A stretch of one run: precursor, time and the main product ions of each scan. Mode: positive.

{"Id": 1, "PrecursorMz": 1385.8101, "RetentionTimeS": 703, "mass_to_charge": [1385.8086,903.5460,452.2773,311.2579,216.0634], "abundance": [3,30,45,100,1]}

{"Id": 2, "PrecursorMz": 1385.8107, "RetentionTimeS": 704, "mass_to_charge": [1385.8086,903.5458,452.2770,434.2668,311.2579,216.0626], "abundance": [4,47,78,7,100,1]}

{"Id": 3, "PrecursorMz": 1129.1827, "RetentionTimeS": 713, "mass_to_charge": [903.5456,452.2767,434.2667,311.2575,216.0630,155.0100], "abundance": [59,100,18,81,5,2]}

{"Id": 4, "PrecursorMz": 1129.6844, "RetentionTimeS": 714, "mass_to_charge": [903.5448,452.2768,434.2662,311.2578,216.0625], "abundance": [64,100,19,82,5]}

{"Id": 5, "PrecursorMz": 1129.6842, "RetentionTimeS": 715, "mass_to_charge": [903.5430,452.2762,434.2654,311.2571,216.0626], "abundance": [59,100,20,78,5]}

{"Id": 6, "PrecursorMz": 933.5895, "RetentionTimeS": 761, "mass_to_charge": [933.5917,480.3073,454.2924,436.2810,339.2890,313.2734,308.2950,282.2787,216.0629], "abundance": [13,45,32,2,100,27,2,2,3]}

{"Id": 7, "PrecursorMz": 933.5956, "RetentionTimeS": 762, "mass_to_charge": [933.5936,480.3083,454.2929,436.2840,340.2928,339.2895,313.2738,308.2953,282.2794,216.0632], "abundance": [9,35,24,2,22,100,28,2,2,3]}

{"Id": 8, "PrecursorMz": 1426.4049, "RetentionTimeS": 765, "mass_to_charge": [1412.8965,959.6093,933.5940,480.3083,454.2928,339.2896], "abundance": [5,23,11,100,17,72]}

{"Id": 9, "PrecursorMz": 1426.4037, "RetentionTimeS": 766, "mass_to_charge": [959.6077,933.5969,480.3085,454.2924,339.2889], "abundance": [22,10,100,17,77]}

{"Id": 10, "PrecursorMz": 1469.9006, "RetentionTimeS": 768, "mass_to_charge": [1469.9084,959.6096,480.3086,339.2896], "abundance": [6,37,56,100]}

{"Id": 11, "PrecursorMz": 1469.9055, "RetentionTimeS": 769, "mass_to_charge": [1469.9082,959.6094,480.3089,339.2895,216.0635], "abundance": [6,33,54,100,1]}

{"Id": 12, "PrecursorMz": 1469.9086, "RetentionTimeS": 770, "mass_to_charge": [1469.9058,959.6080,480.3084,339.2892], "abundance": [5,33,55,100]}

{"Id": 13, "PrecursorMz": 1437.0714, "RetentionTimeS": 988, "mass_to_charge": [718.5375,577.5182,563.5025,294.2802], "abundance": [13,100,4,4]}

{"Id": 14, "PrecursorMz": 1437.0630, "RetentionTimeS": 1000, "mass_to_charge": [718.5378,577.5186,294.2794], "abundance": [14,100,4]}

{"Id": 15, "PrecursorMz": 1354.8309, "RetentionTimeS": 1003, "mass_to_charge": [1354.8362,718.5369,577.5183,294.2774], "abundance": [21,47,100,4]}

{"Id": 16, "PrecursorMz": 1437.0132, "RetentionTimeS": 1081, "mass_to_charge": [1437.0183,718.5366,577.5186,547.4715,294.2781], "abundance": [38,24,100,18,2]}

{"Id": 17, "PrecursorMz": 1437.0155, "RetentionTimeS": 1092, "mass_to_charge": [1437.0192,718.5365,577.5189,547.4717,294.2785], "abundance": [33,23,100,13,3]}

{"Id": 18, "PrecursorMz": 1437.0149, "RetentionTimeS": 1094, "mass_to_charge": [1437.0178,718.5377,577.5181,547.4717,294.2779], "abundance": [33,24,100,15,3]}

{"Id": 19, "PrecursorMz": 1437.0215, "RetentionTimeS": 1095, "mass_to_charge": [1437.0201,718.5366,577.5190,547.4720,294.2819], "abundance": [30,21,100,16,3]}

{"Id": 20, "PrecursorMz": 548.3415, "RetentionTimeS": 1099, "mass_to_charge": [149.1324,135.1166,121.1003,109.1005,95.0850,81.0699,69.0690], "abundance": [26,80,77,57,100,78,30]}

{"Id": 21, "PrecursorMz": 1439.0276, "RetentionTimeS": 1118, "mass_to_charge": [1439.0308,718.5367,577.5184,549.4869,294.2784], "abundance": [31,22,100,25,3]}

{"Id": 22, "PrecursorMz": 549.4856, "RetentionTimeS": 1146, "mass_to_charge": [549.4867,135.1165,121.1011,95.0850,81.0693,71.0845], "abundance": [100,4,7,16,15,4]}

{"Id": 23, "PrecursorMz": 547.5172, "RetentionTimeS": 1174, "mass_to_charge": [547.5189,227.2109,210.1849,95.0852,81.0701], "abundance": [29,19,100,8,4]}

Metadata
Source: Halomonas
MS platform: impact II
Preparation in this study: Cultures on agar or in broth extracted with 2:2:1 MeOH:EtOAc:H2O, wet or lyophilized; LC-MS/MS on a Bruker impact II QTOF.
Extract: Lyophilized
Strain: McH1-25
Medium: broth
Project: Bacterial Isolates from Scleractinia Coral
